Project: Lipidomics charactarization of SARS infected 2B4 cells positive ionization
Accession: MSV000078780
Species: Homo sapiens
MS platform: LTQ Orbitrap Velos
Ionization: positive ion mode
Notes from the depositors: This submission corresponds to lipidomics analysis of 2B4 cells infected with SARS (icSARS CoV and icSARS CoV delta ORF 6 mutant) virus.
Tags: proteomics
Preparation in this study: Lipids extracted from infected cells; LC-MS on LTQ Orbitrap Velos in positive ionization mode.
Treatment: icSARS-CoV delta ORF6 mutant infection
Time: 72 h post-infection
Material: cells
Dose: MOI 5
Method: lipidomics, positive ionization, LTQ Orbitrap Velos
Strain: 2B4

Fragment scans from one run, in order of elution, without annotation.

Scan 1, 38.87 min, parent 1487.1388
# mz	abundance
703.5803	6
704.6009	5
705.6071	52
767.5988	4
782.6021	100
783.6449	5
784.6213	10
796.6146	7
965.6393	90
966.6343	6
967.6581	12

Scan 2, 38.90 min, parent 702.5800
# mz	abundance
184.0214	100
184.8811	4
462.2923	5
522.5462	5
540.5503	5
561.5052	18
684.5923	42

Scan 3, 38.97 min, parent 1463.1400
# mz	abundance
705.6038	59
758.5717	100
772.5739	9
941.6377	97

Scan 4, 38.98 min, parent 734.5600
# mz	abundance
184.0147	100
185.0176	30
186.0147	12
350.1960	7

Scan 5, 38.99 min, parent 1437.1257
# mz	abundance
705.6023	67
719.5981	5
732.5485	100
733.6603	5
746.5681	10
915.6183	100
916.6935	4

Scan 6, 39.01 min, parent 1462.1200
# mz	abundance
703.6370	36
704.6031	100
718.7428	7
730.6365	8
732.6454	5
758.5544	92
759.6144	54
772.6128	12
773.6058	6
940.9017	6
941.7151	61
942.6801	70

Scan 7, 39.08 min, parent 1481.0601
# mz	abundance
720.6140	58
721.6288	81
722.6731	64
723.6012	8
732.8431	9
733.6205	35
734.6709	11
735.6683	25
736.6219	20
747.7559	20
748.6929	15
749.7500	18
758.7151	36
759.6248	100
760.6444	85
761.6496	62
772.6281	16
773.7671	14
774.6576	31
856.7074	14
880.6278	8
1226.7556	9

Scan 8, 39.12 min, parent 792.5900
# mz	abundance
184.0181	45
649.5626	8
650.6036	19
651.5291	100
652.1586	4

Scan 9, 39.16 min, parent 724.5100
# mz	abundance
359.2566	16
360.2631	32
361.2554	22
364.2695	71
365.2629	100
366.2561	55
583.5404	6
668.3972	11
706.5411	34

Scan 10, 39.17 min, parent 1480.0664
# mz	abundance
720.5433	59
721.5732	73
722.6069	49
732.6011	15
733.6577	29
734.6207	21
735.6256	18
736.6743	7
746.6259	10
747.7189	28
748.5210	19
758.6823	53
759.6232	100
760.5859	69
761.5307	5
762.6227	4
772.6811	9
773.6656	14
774.6174	8
942.6801	7
1421.1539	21

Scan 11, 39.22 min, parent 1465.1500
# mz	abundance
705.6289	30
706.6001	63
707.5737	41
732.5804	28
733.5574	25
747.6768	4
758.5748	61
759.5637	100
760.5828	51
772.6016	5
773.6320	9
774.6022	5
941.6459	28
942.6493	71
943.6647	56
1406.2052	6

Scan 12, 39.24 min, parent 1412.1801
# mz	abundance
705.6144	51
706.6097	100
707.6106	58
720.5975	5
888.6998	15
889.6656	47
890.6741	43

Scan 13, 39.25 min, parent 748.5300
# mz	abundance
184.0219	6
359.2673	27
388.2839	7
390.2711	100
730.5441	16

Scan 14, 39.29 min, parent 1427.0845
# mz	abundance
705.6983	33
706.5831	43
707.6658	35
720.5644	54
721.6853	100
722.6262	33
735.5506	15
736.3724	9
903.7059	26
904.7562	70
905.7496	64

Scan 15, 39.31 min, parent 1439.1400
# mz	abundance
705.6300	32
706.6199	65
707.6222	42
720.6790	6
721.6505	4
732.5696	57
733.5882	100
734.5905	48
746.6620	4
747.6471	12
915.6361	33
916.6510	73
917.6658	56

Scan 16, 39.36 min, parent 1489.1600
# mz	abundance
705.6089	55
783.5992	4
784.6115	100
798.6300	7
966.7915	5
967.6836	87

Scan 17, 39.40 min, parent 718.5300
# mz	abundance
184.0053	15
556.5729	11
575.5483	10
576.5393	13
577.5165	100
578.3052	4

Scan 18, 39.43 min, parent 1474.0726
# mz	abundance
690.5947	47
705.6764	12
706.7865	15
714.6436	11
715.6905	14
716.5964	100
730.6588	11
732.6227	17
742.6725	38
758.5922	84
759.5964	13
760.5959	13
766.7269	9
767.6364	14
768.6052	46
769.6398	24
772.7668	12
784.6821	53
950.7861	14
951.8009	12
952.7662	19
1415.2147	13

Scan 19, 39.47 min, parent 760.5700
# mz	abundance
184.0095	100
185.0072	26
186.0192	10

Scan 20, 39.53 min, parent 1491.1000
# mz	abundance
705.6647	14
706.6117	39
707.6658	20
732.5660	73
733.5819	93
746.5732	9
747.6033	13
758.5892	100
759.5820	92
772.5832	12
773.6796	16
784.6422	43
785.5959	60
786.6571	31
798.7360	5
799.7399	5
916.6412	9
942.7286	7
967.6761	18
968.6715	38
969.7302	37
1432.1127	12

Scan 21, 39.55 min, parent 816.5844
# mz	abundance
184.0070	100
550.3396	16
631.5861	17
675.5712	11

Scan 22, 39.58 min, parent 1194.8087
# mz	abundance
563.2311	17
619.2999	25
675.3626	38
729.2289	67
731.4132	54
785.2639	100
786.0607	5
787.4637	13
841.2660	99
842.0991	4
843.5029	10
897.4052	50
899.5977	11
953.3800	16

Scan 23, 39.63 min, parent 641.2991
# mz	abundance
249.2757	5
267.2028	72
339.9652	22
584.3364	5
585.4816	14
623.5999	16
624.2573	100

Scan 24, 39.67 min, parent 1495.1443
# mz	abundance
705.6005	55
790.5845	100
791.5042	5
804.6272	8
973.6375	67

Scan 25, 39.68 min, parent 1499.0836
# mz	abundance
690.6401	29
691.6792	33
706.6971	34
707.6801	47
708.5632	25
732.4910	60
733.5722	53
740.6313	37
741.6440	36
758.6417	31
759.5532	41
766.5859	77
767.6327	100
782.6859	24
785.6237	19
790.5643	20
791.6831	48
792.6727	65
793.7288	68
808.6573	28
809.6254	37
975.6676	26

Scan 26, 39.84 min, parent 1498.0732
# mz	abundance
690.5759	58
706.6485	45
707.5432	46
708.6691	18
716.5914	17
732.6661	58
740.6462	44
758.5453	34
766.5706	99
780.6891	15
782.6857	12
784.7576	13
790.6931	46
791.6044	88
792.6025	98
793.6423	25
805.6588	12
808.6239	100
974.7876	16
975.7762	23
976.7181	23
1439.1750	22

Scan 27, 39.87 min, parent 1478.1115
# mz	abundance
720.5496	76
721.5779	67
732.5620	33
733.5471	39
734.6097	13
735.5802	11
746.5617	45
747.5481	49
758.5812	87
759.5721	100
760.6004	7
761.6540	6
772.6526	9
773.5857	17
904.7502	7
941.6987	4
942.6995	7
1420.1365	11

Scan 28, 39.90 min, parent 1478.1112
# mz	abundance
720.6049	85
732.6077	41
734.7019	12
746.6199	49
758.5991	100
760.7135	6
772.6311	13
903.6953	5
941.6823	5
1419.1365	8

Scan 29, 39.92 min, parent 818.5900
# mz	abundance
184.0522	100
185.0253	18
550.3467	5
551.3631	11
552.3500	5
633.6006	5

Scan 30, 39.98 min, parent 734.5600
# mz	abundance
184.0169	100
185.0067	31
186.0093	11
